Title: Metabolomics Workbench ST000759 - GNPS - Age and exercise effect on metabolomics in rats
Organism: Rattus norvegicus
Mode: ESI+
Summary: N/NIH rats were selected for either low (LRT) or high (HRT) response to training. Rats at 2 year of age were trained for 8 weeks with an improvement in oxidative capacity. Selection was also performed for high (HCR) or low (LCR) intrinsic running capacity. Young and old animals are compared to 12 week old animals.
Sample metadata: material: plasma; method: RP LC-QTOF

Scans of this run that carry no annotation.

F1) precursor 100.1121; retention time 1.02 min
m/z	55.0576	100.1143	83.0872	53.0414
rel. int.	9999	8061	7792	324

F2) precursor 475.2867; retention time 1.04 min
m/z	440.2516	119.0851	262.1175	263.1278	458.2516	261.1148	264.1353	416.2076	120.0890	363.1655	59.0626	162.1306	414.9684	378.3232	88.1145	317.1194	398.2065	357.2798	161.1285	281.1375	178.1391	457.2691	256.9662	133.0627	111.0434	135.0747	159.1201	157.0527
rel. int.	9999	4710	3142	2818	2801	2384	2108	2071	2064	1466	1130	1120	746	713	599	587	585	554	538	491	489	470	470	465	463	383	370	367

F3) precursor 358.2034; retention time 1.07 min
m/z	341.0909	358.1996	313.1369	229.0572	265.0521	229.0404	173.1337	251.0573	247.0524	88.1132	59.0725	228.0948	341.2061	341.3044	165.0676
rel. int.	9999	3386	870	705	632	470	442	410	406	364	318	312	287	287	266

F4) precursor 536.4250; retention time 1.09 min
m/z	519.2389	501.3907	519.4050	399.1781	279.1238	105.0723	405.2906	393.0793	449.1497	223.1718	133.0650	465.3824	483.3778	391.2917	277.2143	501.4185	518.3294	393.0969	281.0515	337.0173	397.1800	340.2557	312.2613	185.0994	251.2061	483.3505	476.3066	465.3556
rel. int.	9999	4370	2929	2087	2025	1844	1637	1402	1394	1149	1104	1000	994	853	743	690	655	634	586	566	491	455	436	391	391	361	359	355

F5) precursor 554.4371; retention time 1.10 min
m/z	519.4059	554.4443	537.4023	501.3970	481.1707	496.3269	483.3835	389.3410	481.1941	425.1178	405.2940	391.3714	279.2339	495.1736	343.2637	447.3543	223.1668	211.2096	161.1364	319.2646	140.0684	373.2740	195.0429	473.3986	465.3688	455.3874	437.3770	371.3045
rel. int.	9999	9242	7514	4130	3254	2103	1896	1882	1701	1648	1426	1200	901	900	875	856	705	672	642	602	559	521	471	440	436	432	423	390

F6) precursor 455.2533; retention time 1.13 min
m/z	455.2533	59.0627	419.3630	437.3742	420.3102	401.3501	119.0894	437.3034
rel. int.	9999	6005	327	308	201	197	161	154

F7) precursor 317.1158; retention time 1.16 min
m/z	317.1167	256.9661	264.2413	282.2477	196.9534	246.2287	256.9992	196.9164	98.9759	300.2589	138.1369	123.1207	254.2596
rel. int.	9999	1846	1225	806	646	361	356	350	344	200	180	128	61

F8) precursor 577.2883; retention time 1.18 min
m/z	577.2891	419.1782	59.0636	517.2031	277.2269	560.3826	517.2420	205.0815	279.1561	104.1115	517.3157	478.2071
rel. int.	9999	1213	921	729	471	446	257	216	189	154	86	82

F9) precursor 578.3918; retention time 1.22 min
m/z	520.3401	184.0735	578.3915	502.3281
rel. int.	9999	1584	1411	602

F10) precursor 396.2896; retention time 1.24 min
m/z	396.2902	100.1132	379.3094	83.0882	361.2568	239.1475	216.9552	333.2863	315.2078	57.0735	55.0592	89.0568	273.2226
rel. int.	9999	5200	4843	1077	664	540	514	425	413	264	259	220	192

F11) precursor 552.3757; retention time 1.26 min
m/z	494.3250	552.3685	184.0723	535.2521	104.1072	499.3912	516.2307	476.3165	517.3912	535.3808	535.4007	185.0720	494.3677
rel. int.	9999	4638	2201	1199	1146	957	768	738	666	417	417	245	200

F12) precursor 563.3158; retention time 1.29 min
m/z	563.3158	526.3283	481.1892	503.2799	479.1881	104.1071	533.7720	523.1946	279.1202	503.1913	240.0989
rel. int.	9999	1546	1232	945	492	426	389	385	375	252	174

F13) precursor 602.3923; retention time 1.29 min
m/z	544.3403	602.3931	184.0729	526.3302	104.1078
rel. int.	9999	1127	1025	649	291

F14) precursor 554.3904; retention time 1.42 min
m/z	496.3404	184.0735	554.3934	478.3313
rel. int.	9999	3862	1546	467

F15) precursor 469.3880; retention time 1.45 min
m/z	469.3899	415.3544	433.3664	291.2329	397.3478	367.3582	349.1680	451.3717	405.3725	349.3450	263.2363	309.2392	345.2820	231.2104	379.3367	317.2813	409.2291	285.2235	331.3332	289.2162	391.3543	135.1181	416.3260	133.0998	281.2471	189.1605	273.2167	335.2911
rel. int.	9999	6816	6694	1343	1241	1171	1021	924	543	538	423	329	264	250	245	241	235	207	205	197	194	191	190	181	181	179	178	176

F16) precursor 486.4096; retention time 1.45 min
m/z	469.3885	433.3681	415.3541	451.3791	405.3737	367.3553	291.2334	397.3437	349.3494	88.1154	391.3566	309.2428	467.9134	331.3333	409.3627	387.3611	263.2322
rel. int.	9999	5307	3794	1240	1045	885	720	512	409	293	274	265	247	212	212	210	209

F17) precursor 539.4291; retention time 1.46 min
m/z	521.4189	539.4339	503.4062	504.4146	522.4203	379.2813	391.3493	467.4128	467.3845	468.3861	405.3809	486.3987	485.3853	457.3991	189.1670	223.1696	261.1812	522.3981	375.3643	345.2890	147.1225	343.2677	485.4191	161.1316	279.2328	343.2986	327.2713	291.2686
rel. int.	9999	5371	4167	1512	1288	1249	793	624	604	486	480	424	424	411	397	383	363	330	311	298	292	267	247	244	241	238	232	219

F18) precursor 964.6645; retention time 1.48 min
m/z	518.3219	964.6644	496.3392	459.2480
rel. int.	9999	2680	1872	795

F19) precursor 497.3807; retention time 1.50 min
m/z	184.0736	479.3337	185.0765	104.1082	125.0003	314.2781	105.1110	86.0982	495.7640	420.2574	166.0626	258.1100	313.2745
rel. int.	9999	5288	3833	1930	787	663	610	485	297	273	240	218	212

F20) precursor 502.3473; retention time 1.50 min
m/z	502.3490	443.2769	485.3486	359.2043	313.2768	291.2332	399.2484	104.1107	485.2915	161.0199	319.2802	133.0858	478.3456	131.0065	121.0646	247.1991	361.2662	89.0622	484.2753	86.0980	189.1650	165.0930	209.1221
rel. int.	9999	2771	1024	324	268	242	229	189	176	175	169	155	116	94	91	88	79	78	78	75	61	60	60

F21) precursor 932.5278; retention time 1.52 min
m/z	518.3239	932.5209	459.2551	497.3479	496.3309	534.3077	400.3396	104.1120
rel. int.	9999	3115	2116	1177	1008	349	302	256

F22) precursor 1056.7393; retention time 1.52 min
m/z	518.3209	1056.7329	459.2455	991.6714	1013.6522	496.3399	519.3280
rel. int.	9999	7655	772	543	353	296	276

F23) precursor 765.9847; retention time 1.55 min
m/z	518.3234	459.2509	765.9836	104.1074	519.3248
rel. int.	9999	2700	2700	285	210

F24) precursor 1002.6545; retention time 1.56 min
m/z	1002.6584	991.6699	496.3425	518.3192	999.4523	534.2966	510.3612	104.1069	184.0750	992.6648	754.9821	924.5560	910.5361	478.3312
rel. int.	9999	2483	775	454	135	118	92	89	78	76	73	69	58	52

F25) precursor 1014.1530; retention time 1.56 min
m/z	518.3218	1014.1539	459.2465	519.3228	460.2547
rel. int.	9999	7793	2861	1721	322

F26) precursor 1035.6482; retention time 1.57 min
m/z	1035.6526	497.3483	496.3415	519.3228	518.3230	1013.6357	510.3511	787.9971	560.3380	459.2436	1014.6383	460.2493	104.1136	534.2971
rel. int.	9999	1559	1495	599	479	374	250	214	164	163	132	119	71	64

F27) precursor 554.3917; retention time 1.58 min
m/z	496.3403	184.0735	554.3931	478.3292	104.1081
rel. int.	9999	1290	1261	699	266

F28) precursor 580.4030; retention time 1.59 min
m/z	522.3556	184.0734	104.1075	504.3496	563.4244	497.3511	518.3336	281.1709	520.3102
rel. int.	9999	5100	439	396	340	323	258	234	220

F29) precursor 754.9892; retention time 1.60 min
m/z	518.3217	496.3394	754.9882	459.2489	184.0737	478.3298	104.1080
rel. int.	9999	8046	4694	2245	782	687	424

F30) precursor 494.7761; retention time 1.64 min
m/z	88.1140	464.2657	435.1695	184.0673	477.2343	432.1841	104.1069	478.3217	184.0746	229.0060
rel. int.	9999	3152	1709	1588	1534	1460	1254	1152	794	531

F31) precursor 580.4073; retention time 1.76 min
m/z	522.3552	580.4075	184.0736	504.3448	104.1079
rel. int.	9999	1721	1174	591	237

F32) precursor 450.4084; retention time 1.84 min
m/z	450.4148	433.1563	397.3145	88.1143	432.3580	367.1805	404.3653	433.2011	390.1567	169.0909	433.1343	414.3498	377.0938	281.0588	279.1172	404.3823	355.0750	244.9966	184.0751	81.0709	415.3187	415.3388	100.1117	223.0431
rel. int.	9999	9892	4938	4782	2207	2170	1708	1473	1398	920	884	864	825	712	709	569	533	443	384	382	289	289	283	211

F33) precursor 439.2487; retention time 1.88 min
m/z	319.1952	439.2491	379.2151	135.0784
rel. int.	9999	1816	1308	226

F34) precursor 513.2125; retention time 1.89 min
m/z	457.1523	513.2130	184.0734	453.1574	186.0769	495.3423	185.0750	496.4042
rel. int.	9999	3925	388	370	316	278	251	206

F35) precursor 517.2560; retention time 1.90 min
m/z	517.2571	458.2943	119.0832	500.2832	457.2761	443.2594	397.1655	502.3392	466.0557	328.2991	482.0779	135.0645	413.1364	383.1873	104.1052	343.9922	237.1438	105.0719	131.0090	458.3339	387.9875	161.0130	197.0790
rel. int.	9999	4834	3320	1989	1901	1664	1378	1328	1280	895	868	861	804	774	734	733	456	456	452	423	389	376	277

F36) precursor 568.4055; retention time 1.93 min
m/z	510.3571	568.4106	184.0740	492.3452	104.1082
rel. int.	9999	1871	1338	697	234

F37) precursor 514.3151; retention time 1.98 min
m/z	514.3181	458.1542	100.1139	415.2133	497.4170	455.3142	119.0854	451.4119	461.3965	185.0817	496.3410	184.0742	263.2381	479.4137	186.0779	433.3989	443.3885	135.0794	457.1611	189.1540	497.3747	469.4050	454.1685	329.1953	511.3569	281.1497	171.1382	457.2061
rel. int.	9999	1357	1132	1000	685	384	384	356	347	267	246	239	232	215	212	196	189	181	149	146	109	106	105	89	83	82	80	79

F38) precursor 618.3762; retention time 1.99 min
m/z	618.3785	88.1135	531.2735	533.3403	474.2645
rel. int.	9999	1783	245	219	77

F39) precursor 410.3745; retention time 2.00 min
m/z	410.3760	59.0626	375.2471	375.2977	352.3089	311.2040	149.0228	88.1139	149.0175
rel. int.	9999	2580	648	518	334	314	245	167	109

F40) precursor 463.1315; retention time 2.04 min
m/z	281.0518	223.0633	297.0828	355.0723	207.0335	371.1016	463.1369	266.9954	445.1176	149.0443	429.0995	265.0184	341.0141	191.0081	429.0885	73.0479	167.0552
rel. int.	9999	5927	3598	3471	3303	2846	2566	1545	1299	1142	612	513	491	436	306	240	229

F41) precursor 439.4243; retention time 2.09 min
m/z	239.1500	422.3571	240.1536	133.0866	89.0617	134.0899	177.1130	195.1225	319.1964	90.0654	151.0973	178.1169	88.1150
rel. int.	9999	8013	7451	2877	1815	1028	627	445	441	358	357	325	237

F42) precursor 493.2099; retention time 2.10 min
m/z	433.1548	377.0929	335.1794	321.0306	279.1163	223.0520	271.2084	493.2151	215.1444	243.1770	213.1667	434.2682
rel. int.	9999	3835	2457	1620	1528	1161	1023	606	596	314	235	217

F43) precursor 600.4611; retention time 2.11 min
m/z	600.4688	415.2560	532.2700	219.1741	177.1113	133.0863	220.1784	512.2070	221.1374	583.4673	582.3156	371.2362	309.2006	471.2151	471.2387	582.4467	327.1901	89.0615	540.3420	470.2205	351.2568	532.2834	470.2343	175.1039	347.1909	119.0845
rel. int.	9999	2407	484	469	418	418	377	331	275	162	162	162	148	146	146	122	121	119	117	109	94	77	73	67	63	55

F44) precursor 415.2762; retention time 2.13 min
m/z	295.1946	355.2172	355.2529	119.0852	313.2063
rel. int.	9999	1636	529	268	264

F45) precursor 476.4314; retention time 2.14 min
m/z	296.1982	295.1955	476.4310	356.2229	355.2173	100.1135	356.2534	416.2782	441.3630	355.2486	416.2398
rel. int.	9999	5136	4069	2622	1158	918	848	712	504	341	217

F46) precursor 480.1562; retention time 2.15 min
m/z	281.0513	223.0644	463.1308	297.0825	207.0324	371.1022	355.0696	480.1565	445.1244	267.0013	149.0446	265.0169	167.0558	429.0847	248.9905	73.0506	324.9900	241.0755	341.0184	191.0029	339.2963
rel. int.	9999	6342	5043	4580	4209	4165	3354	1466	1451	1174	1044	770	594	569	280	267	266	249	248	242	224

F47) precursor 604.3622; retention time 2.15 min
m/z	604.3602	546.3510	487.2845	74.0980	146.9827	531.2687	116.1433	119.0876	116.1046	341.2974	544.2514	531.2448	531.2871	73.0791
rel. int.	9999	2646	1103	864	208	207	164	162	160	156	99	98	98	90

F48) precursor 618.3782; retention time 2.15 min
m/z	618.3777	88.1132	531.2736	119.0874	558.4386
rel. int.	9999	3064	253	71	71

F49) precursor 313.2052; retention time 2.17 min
m/z	295.1965	149.0247	91.0560	205.0875	239.0769	65.0408	121.0253
rel. int.	9999	3877	3828	1243	307	234	202

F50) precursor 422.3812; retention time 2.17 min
m/z	422.3844	195.1247	149.0242	362.2223	133.0835	405.3259	405.2615	88.1139	377.3287	240.1459	195.1130	362.2016	84.0845
rel. int.	9999	1402	1345	1243	989	690	402	375	333	266	200	109	79

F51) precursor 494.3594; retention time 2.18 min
m/z	494.3586	434.1622	378.0987	477.3945	459.3766	184.0752	322.0342	336.1804	377.0896	353.3084	240.1008	104.1055	272.2151	283.0459	434.2498	166.0600	321.0253	124.9980	477.3211	279.1155	181.0223	441.3733	433.1412	279.2358	436.3391	364.1705	147.0206	299.0801
rel. int.	9999	1931	1173	885	654	457	416	406	366	292	250	238	212	168	149	147	128	125	125	119	106	105	104	96	90	82	78	74
